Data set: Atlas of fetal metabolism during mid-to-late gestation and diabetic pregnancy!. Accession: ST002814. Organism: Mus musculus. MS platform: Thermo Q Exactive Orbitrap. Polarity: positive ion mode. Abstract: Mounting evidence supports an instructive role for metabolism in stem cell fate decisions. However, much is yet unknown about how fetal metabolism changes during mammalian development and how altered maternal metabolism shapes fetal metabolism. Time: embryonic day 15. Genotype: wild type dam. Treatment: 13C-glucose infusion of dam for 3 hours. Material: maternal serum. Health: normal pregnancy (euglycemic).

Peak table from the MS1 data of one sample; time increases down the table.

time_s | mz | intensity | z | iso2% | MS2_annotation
315 | 304.1142 | 9.1e5 | 1 | - |
315 | 218.0780 | 6.6e5 | 1 | - |
318 | 244.0918 | 2.0e6 | 1 | - |
318 | 223.0332 | 1.2e6 | 1 | - |
318 | 148.0963 | 1.1e6 | 1 | - |
318 | 444.1358 | 6.3e5 | 1 | - |
318 | 188.1274 | 5.0e5 | 1 | - |
321 | 104.0707 | 4.7e6 | 1 | 1 | C4H10NO2+
321 | 118.0991 | 4.9e5 | - | - |
324 | 318.1298 | 5.7e6 | 1 | 2 |
327 | 170.0918 | 1.1e7 | 1 | - | C7H12N3O2+
327 | 330.1297 | 1.1e6 | 1 | - |
327 | 175.0707 | 8.7e5 | 1 | 12 |
327 | 118.0730 | 6.2e5 | - | - |
327 | 118.0819 | 3.9e5 | - | - |
330 | 130.0859 | 5.1e6 | 1 | 1 | C6H12NO2+
330 | 72.0812 | 1.3e6 | 1 | - |
330 | 118.0716 | 6.2e5 | - | - |
330 | 329.1725 | 4.2e5 | 1 | - |
330 | 124.0866 | 4.0e5 | - | - |
340 | 316.1142 | 1.8e6 | 1 | - |
343 | 116.1042 | 9.9e5 | 1 | 35 |
346 | 116.0568 | 1.9e6 | 1 | - |
346 | 327.1570 | 1.6e6 | 1 | 4 |
346 | 116.0378 | 1.6e6 | 1 | 3 |
346 | 116.0747 | 1.1e6 | - | - |
346 | 116.0827 | 8.7e5 | 1 | - |
346 | 116.0876 | 4.8e5 | 1 | - |
349 | 116.0705 | 1.5e8 | 1 | 2 |
349 | 117.0738 | 1.2e7 | 1 | 9 |
349 | 231.1331 | 2.4e6 | 1 | 4 | C10H19N2O4+
349 | 189.1227 | 2.2e6 | 1 | 5 |
349 | 70.0656 | 1.1e6 | 1 | 3 |
349 | 90.0552 | 5.5e5 | 1 | - |
352 | 248.1231 | 3.9e6 | 1 | 3 |
352 | 116.0372 | 2.0e6 | 1 | 2 |
352 | 116.0643 | 3.8e5 | 1 | - |
355 | 116.0733 | 1.6e6 | 1 | 40 |
355 | 116.0853 | 1.5e6 | 1 | - |
355 | 116.0579 | 1.3e6 | - | - |
355 | 116.0757 | 8.7e5 | 1 | 75 |
355 | 116.1056 | 4.1e5 | - | - |
358 | 133.0604 | 1.8e7 | 1 | 1 |
358 | 182.0806 | 1.5e7 | 1 | - | Tyrosine, C9H11NO3 [M+H]+
358 | 115.0503 | 5.3e6 | 1 | - |
358 | 136.0753 | 1.2e6 | 1 | - | C8H10NO+
358 | 165.0541 | 1.0e6 | 1 | - |
361 | 146.0807 | 8.5e5 | 1 | - |
361 | 155.0422 | 8.3e5 | 1 | - |
361 | 314.1332 | 4.2e5 | 1 | - |
364 | 162.1119 | 4.9e7 | 1 | - | C7H16NO3+
364 | 122.0810 | 1.6e6 | 1 | - |
367 | 160.1327 | 1.4e7 | 1 | 3 |
367 | 162.0565 | 4.1e5 | - | - |
370 | 146.1171 | 3.1e6 | 1 | - | C7H16NO2+
370 | 166.0527 | 1.2e6 | 1 | 4 | Methionine sulfoxide, C5H11NO3S [M+H]+
370 | 203.1384 | 9.8e5 | 1 | - |
370 | 162.1658 | 4.2e5 | 1 | - |
373 | 197.0890 | 5.9e5 | 1 | - |
373 | 162.0887 | 4.2e5 | 1 | - |
373 | 144.1015 | 3.8e5 | - | - |
376 | 175.1072 | 7.0e6 | 1 | 1 |
383 | 104.0707 | 2.3e6 | - | - |
392 | 259.0915 | 1.3e6 | 1 | 14 | C10H15N2O6+
395 | 169.0351 | 3.1e6 | 1 | - | Uric acid, C5H4N4O3 [M+H]+
395 | 284.1328 | 5.3e5 | 1 | 26 |
398 | 183.0858 | 1.5e6 | 1 | 7 |
398 | 241.1285 | 6.6e5 | 1 | - |
401 | 159.0508 | 5.7e6 | 1 | 1 | C4H7N4O3+
401 | 282.1172 | 5.0e6 | 1 | 13 | C10H20NO8+
401 | 288.1372 | 1.2e6 | 1 | 5 |
401 | 192.0649 | 9.5e5 | 1 | - |
401 | 163.0595 | 9.2e5 | 1 | 12 |
401 | 148.0963 | 6.0e5 | 1 | - |
401 | 285.1272 | 5.2e5 | 1 | 29 |
401 | 200.1121 | 4.5e5 | - | - |
401 | 176.0773 | 3.9e5 | - | - |
404 | 198.0966 | 1.3e7 | 1 | 12 |
404 | 181.0326 | 2.2e6 | 1 | - |
404 | 713.0640 | 2.1e6 | 1 | 82 |
404 | 711.0670 | 1.7e6 | 1 | - |
404 | 180.0861 | 1.6e6 | 1 | 12 |
404 | 204.1167 | 1.5e6 | 1 | - |
404 | 201.1066 | 1.4e6 | - | - |
404 | 252.1068 | 1.4e6 | - | - |
404 | 120.0505 | 1.1e6 | 1 | - |
404 | 717.0581 | 9.9e5 | 1 | 42 |
404 | 120.0998 | 9.6e5 | - | - |
404 | 120.0787 | 9.5e5 | - | - |
404 | 709.0700 | 8.8e5 | - | - |
404 | 142.0471 | 7.6e5 | - | - |
404 | 223.0916 | 6.2e5 | 1 | 14 |
404 | 239.1380 | 4.9e5 | 1 | - |
404 | 253.1101 | 4.9e5 | - | - |
404 | 194.0839 | 4.5e5 | 1 | - |
404 | 255.1168 | 4.4e5 | 1 | 21 |
404 | 258.1269 | 3.8e5 | 1 | - |
407 | 120.0654 | 1.1e8 | 1 | 1 | C4H10NO3+
407 | 212.0943 | 2.9e7 | 1 | 5 |
407 | 102.0551 | 6.4e6 | 1 | - |
